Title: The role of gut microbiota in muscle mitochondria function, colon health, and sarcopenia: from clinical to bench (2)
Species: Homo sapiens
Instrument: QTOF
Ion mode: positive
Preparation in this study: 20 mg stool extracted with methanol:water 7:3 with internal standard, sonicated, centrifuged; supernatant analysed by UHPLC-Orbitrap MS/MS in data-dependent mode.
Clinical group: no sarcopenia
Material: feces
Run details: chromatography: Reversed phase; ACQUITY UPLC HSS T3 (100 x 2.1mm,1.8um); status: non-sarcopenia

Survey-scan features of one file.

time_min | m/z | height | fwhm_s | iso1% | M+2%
5.15 | 153.1 | 3.5e2 | 3 | - | -
5.15 | 563.4 | 2.8e2 | 6 | - | -
5.16 | 306.1 | 1.5e3 | 4 | - | -
5.16 | 259.1 | 7.2e2 | 3 | - | -
5.16 | 265.1 | 4.9e2 | 30 | - | -
5.16 | 207.2 | 3.2e2 | 3 | - | -
5.16 | 363.2 | 2.8e2 | 7 | - | -
5.17 | 193.1 | 3.1e2 | 7 | - | -
5.18 | 609.4 | 9.3e2 | 4 | 36 | -
5.18 | 225.1 | 6.3e2 | 5 | - | -
5.18 | 95.1 | 3.5e2 | 10 | - | -
5.18 | 83.0 | 3.4e2 | 9 | - | -
5.18 | 369.2 | 3.3e2 | 9 | - | -
5.19 | 309.2 | 7.2e2 | 9 | - | -
5.19 | 339.0 | 4.8e2 | 29 | - | -
5.20 | 345.1 | 1.8e3 | 3 | 30 | -
5.20 | 163.1 | 9.9e2 | 30 | - | -
5.20 | 251.2 | 5.9e2 | 15 | - | -
5.20 | 107.1 | 5.6e2 | 35 | - | -
5.20 | 325.2 | 4.6e2 | 7 | - | -
5.20 | 263.0 | 4.2e2 | 18 | - | -
5.20 | 81.1 | 4.2e2 | 7 | - | -
5.20 | 253.2 | 3.3e2 | 5 | - | -
5.21 | 324.1 | 8.3e2 | 4 | - | -
5.21 | 249.1 | 4.6e2 | 24 | - | -
5.21 | 95.1 | 4.0e2 | 8 | - | -
5.21 | 424.3 | 3.6e2 | 2 | - | -
5.21 | 99.0 | 3.4e2 | 7 | - | -
5.21 | 85.1 | 3.1e2 | 4 | - | -
5.22 | 349.2 | 7.3e2 | 20 | - | -
5.22 | 353.2 | 5.4e2 | 2 | - | -
5.22 | 351.2 | 3.8e2 | 18 | - | -
5.22 | 486.4 | 3.7e2 | 4 | - | -
5.24 | 409.1 | 8.7e2 | 4 | - | -
5.24 | 293.1 | 3.2e2 | 13 | - | -
5.25 | 253.1 | 5.2e2 | 40 | - | -
5.25 | 207.2 | 4.4e2 | 4 | - | -
5.25 | 281.2 | 4.0e2 | 7 | - | -
5.25 | 423.3 | 3.7e2 | 8 | - | -
5.26 | 347.2 | 6.3e2 | 8 | - | -
